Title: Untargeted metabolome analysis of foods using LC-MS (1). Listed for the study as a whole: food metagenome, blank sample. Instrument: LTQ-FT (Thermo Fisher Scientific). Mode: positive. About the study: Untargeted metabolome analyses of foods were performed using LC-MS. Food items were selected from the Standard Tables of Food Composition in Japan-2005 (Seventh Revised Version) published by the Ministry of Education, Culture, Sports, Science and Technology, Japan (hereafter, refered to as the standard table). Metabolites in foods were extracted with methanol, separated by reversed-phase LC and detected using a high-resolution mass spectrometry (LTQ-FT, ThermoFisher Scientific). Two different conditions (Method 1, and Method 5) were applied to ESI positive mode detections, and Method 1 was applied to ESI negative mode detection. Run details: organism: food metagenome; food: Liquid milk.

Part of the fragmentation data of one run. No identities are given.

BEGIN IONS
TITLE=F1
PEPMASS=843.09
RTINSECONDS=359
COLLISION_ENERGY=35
224.9626 73
247.6291 84
335.2242 69
572.8051 100
END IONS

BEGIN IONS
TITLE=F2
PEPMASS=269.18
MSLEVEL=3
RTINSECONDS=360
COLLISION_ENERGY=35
212.0758 30
213.1382 100
253.1598 11
END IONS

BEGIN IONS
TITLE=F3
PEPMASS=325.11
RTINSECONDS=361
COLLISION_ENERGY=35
211.9985 4
258.7726 4
268.1877 51
269.1935 100
288.9073 7
END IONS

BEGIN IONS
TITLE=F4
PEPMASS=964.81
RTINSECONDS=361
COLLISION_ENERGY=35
372.7043 91
458.5710 100
END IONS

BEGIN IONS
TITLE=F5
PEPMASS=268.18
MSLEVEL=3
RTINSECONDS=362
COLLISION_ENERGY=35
212.0515 100
252.1673 3
END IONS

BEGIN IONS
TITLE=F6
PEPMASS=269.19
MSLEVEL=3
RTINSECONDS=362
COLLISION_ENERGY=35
150.2384 4
212.0891 31
213.1774 100
END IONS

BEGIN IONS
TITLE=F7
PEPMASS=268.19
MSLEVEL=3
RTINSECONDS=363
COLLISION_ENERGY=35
212.1032 100
251.8826 33
END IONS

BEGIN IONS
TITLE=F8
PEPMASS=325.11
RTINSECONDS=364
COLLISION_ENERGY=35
235.1862 4
268.1116 52
269.1926 100
271.0709 3
288.8201 11
END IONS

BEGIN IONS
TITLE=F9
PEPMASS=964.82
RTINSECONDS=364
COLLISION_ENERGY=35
879.8085 100
947.1670 70
END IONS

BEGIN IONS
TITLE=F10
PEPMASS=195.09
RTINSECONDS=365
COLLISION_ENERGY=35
88.9185 7
133.1383 7
138.0402 100
151.1886 13
153.8500 5
167.1289 7
177.1416 12
END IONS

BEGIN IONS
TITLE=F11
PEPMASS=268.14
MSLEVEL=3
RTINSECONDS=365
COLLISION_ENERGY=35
212.1607 100
252.2015 6
END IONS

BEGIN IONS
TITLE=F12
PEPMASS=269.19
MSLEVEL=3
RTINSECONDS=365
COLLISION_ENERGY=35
149.1591 3
212.1483 38
213.1406 100
241.4204 7
253.2576 11
END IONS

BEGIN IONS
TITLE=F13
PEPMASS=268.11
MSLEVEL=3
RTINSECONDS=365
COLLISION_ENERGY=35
212.1938 100
END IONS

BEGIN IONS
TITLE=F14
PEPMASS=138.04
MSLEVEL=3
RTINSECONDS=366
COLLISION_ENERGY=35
110.0088 100
END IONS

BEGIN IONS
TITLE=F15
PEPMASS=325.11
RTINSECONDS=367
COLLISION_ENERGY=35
212.0624 5
268.1483 76
269.2179 100
288.7397 13
307.0437 5
END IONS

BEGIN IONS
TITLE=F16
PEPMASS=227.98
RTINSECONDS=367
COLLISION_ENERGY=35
186.8651 100
END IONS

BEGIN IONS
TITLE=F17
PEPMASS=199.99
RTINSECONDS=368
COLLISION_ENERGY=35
158.8633 100
182.0676 4
END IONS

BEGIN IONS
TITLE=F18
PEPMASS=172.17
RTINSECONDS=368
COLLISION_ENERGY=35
130.8426 100
143.8742 4
148.9044 9
151.0437 7
153.9747 13
154.9639 6
END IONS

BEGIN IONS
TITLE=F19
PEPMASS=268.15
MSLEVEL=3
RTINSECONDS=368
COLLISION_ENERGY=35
212.1443 100
252.0690 7
END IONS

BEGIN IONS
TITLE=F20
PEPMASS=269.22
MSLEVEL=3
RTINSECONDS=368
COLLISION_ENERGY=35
212.0169 26
213.1625 100
END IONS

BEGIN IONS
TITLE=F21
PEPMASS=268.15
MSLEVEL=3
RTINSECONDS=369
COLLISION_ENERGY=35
212.1173 100
252.0860 4
END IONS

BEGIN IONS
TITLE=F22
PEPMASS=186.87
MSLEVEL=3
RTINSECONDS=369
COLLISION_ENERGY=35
96.8886 13
114.8914 44
124.8407 40
135.8017 4
142.8866 25
145.8715 100
163.8366 6
END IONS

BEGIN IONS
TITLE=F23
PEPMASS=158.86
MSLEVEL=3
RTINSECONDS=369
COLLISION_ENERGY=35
96.8839 100
114.7382 35
END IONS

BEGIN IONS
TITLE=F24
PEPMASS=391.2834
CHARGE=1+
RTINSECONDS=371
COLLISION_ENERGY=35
149.0987 34
149.9761 46
167.0565 41
168.1462 10
260.0145 42
261.7847 100
END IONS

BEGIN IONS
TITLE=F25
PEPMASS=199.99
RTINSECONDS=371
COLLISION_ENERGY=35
158.8801 100
181.9841 4
END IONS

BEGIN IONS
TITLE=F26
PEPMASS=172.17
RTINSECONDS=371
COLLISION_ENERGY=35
130.8793 100
151.0596 19
153.9478 18
END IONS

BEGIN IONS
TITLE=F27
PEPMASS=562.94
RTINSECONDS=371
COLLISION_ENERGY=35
161.8185 35
432.1086 100
END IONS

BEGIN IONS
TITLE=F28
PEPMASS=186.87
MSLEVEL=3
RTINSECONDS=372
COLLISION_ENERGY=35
96.7756 12
114.8206 55
124.8763 47
136.0395 5
142.9041 34
145.8540 100
163.8226 10
END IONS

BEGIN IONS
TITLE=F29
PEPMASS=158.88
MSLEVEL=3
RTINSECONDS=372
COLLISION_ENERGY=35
96.9173 100
112.8243 3
114.7942 23
118.0877 3
END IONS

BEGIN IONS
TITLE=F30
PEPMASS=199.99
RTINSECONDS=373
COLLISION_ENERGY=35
158.8598 100
176.7921 4
182.0618 7
END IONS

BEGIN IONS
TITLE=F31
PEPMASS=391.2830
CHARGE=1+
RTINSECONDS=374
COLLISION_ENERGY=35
148.9818 100
149.9014 25
165.9467 5
167.0257 38
168.1672 24
233.7599 10
261.1902 26
261.9352 4
278.0031 11
279.0905 62
280.0409 22
351.1077 7
383.2022 17
END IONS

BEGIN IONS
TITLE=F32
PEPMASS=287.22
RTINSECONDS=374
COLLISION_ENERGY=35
111.0028 11
223.1429 27
224.9969 100
245.2178 40
245.9561 20
269.1831 89
END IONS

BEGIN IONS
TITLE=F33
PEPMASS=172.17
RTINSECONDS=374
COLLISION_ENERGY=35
113.1412 6
125.8692 9
130.9091 100
154.0942 15
155.0748 8
END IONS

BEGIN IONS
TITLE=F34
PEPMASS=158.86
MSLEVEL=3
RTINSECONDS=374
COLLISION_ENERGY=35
96.9061 100
114.8467 24
117.8104 6
END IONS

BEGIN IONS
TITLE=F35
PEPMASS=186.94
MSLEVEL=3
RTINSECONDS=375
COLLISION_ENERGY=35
96.8527 18
114.8381 29
124.9097 29
142.8763 31
145.8882 100
158.9245 3
163.8839 12
168.9554 4
END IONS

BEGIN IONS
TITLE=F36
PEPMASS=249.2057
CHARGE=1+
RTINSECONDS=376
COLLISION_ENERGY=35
101.0790 7
116.9881 11
172.9768 100
174.9673 7
192.9394 8
203.2228 5
231.0946 11
END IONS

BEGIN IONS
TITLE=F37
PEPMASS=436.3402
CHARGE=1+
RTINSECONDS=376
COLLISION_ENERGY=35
149.0417 3
278.8991 3
382.0085 9
391.1046 100
400.0772 3
END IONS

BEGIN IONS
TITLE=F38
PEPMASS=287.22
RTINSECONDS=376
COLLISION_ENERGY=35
199.1072 6
208.9732 22
215.2421 27
224.9138 100
226.1819 12
241.2228 75
246.0871 38
269.1541 64
270.2283 9
END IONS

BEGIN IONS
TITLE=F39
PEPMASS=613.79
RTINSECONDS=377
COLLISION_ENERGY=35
595.7431 100
END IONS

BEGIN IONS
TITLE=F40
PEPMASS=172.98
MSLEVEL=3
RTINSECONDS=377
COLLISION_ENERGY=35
114.9705 100
117.1925 24
END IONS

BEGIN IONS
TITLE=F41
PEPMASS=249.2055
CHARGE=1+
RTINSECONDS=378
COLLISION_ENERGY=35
100.8922 5
114.8657 26
172.9765 100
174.8943 6
193.1059 4
202.9440 3
208.0543 4
230.9250 11
END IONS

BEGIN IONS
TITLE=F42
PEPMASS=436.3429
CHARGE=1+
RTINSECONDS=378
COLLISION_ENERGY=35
391.1196 100
394.7890 6
409.0905 5
END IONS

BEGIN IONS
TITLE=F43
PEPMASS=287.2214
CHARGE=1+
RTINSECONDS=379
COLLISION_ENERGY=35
94.9118 16
181.2182 9
207.1952 45
222.8657 28
225.1053 13
241.2511 21
246.8498 8
259.0380 100
END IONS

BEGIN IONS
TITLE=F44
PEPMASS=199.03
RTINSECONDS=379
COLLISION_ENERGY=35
68.9875 4
81.0234 5
83.0797 7
94.0739 4
95.0428 6
101.0675 6
106.9113 4
111.0771 22
111.8897 3
113.0578 4
140.9876 4
145.0672 3
153.1615 5
157.9780 100
163.0519 8
181.0314 46
END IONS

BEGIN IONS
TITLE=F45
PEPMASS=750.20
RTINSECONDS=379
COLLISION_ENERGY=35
441.9941 35
731.9575 100
END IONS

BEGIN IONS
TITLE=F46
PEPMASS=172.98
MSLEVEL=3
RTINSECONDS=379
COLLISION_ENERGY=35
114.9465 100
117.0150 63
157.8210 30
END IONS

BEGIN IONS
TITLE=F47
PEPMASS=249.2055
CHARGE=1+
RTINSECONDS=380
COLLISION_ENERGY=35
114.8834 27
116.8458 4
172.9397 100
174.9203 9
175.9673 4
193.1195 5
202.8196 5
231.0712 22
END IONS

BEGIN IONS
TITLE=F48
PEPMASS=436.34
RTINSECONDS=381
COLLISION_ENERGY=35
148.8508 3
245.2569 3
324.2919 4
391.1872 100
400.8524 4
418.1560 4
419.8076 3
421.8166 7
424.5047 5
END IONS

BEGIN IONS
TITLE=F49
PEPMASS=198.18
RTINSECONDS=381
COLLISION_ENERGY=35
71.9968 16
81.0436 22
82.8977 18
92.9336 15
97.0186 69
106.9719 38
111.0865 16
116.0003 4
122.9653 5
124.1064 4
125.0959 17
127.9200 18
135.0840 10
137.1765 8
142.0860 11
156.8673 100
163.0153 48
169.9272 7
179.9184 53
END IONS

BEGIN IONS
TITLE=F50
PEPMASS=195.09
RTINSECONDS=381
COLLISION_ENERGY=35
88.9952 9
132.8856 13
138.0442 100
149.0724 11
150.9230 7
177.0722 23
END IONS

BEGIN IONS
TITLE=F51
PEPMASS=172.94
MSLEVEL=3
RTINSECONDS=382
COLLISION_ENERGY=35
59.0746 33
98.9193 38
114.8815 75
117.0496 100
131.0078 19
END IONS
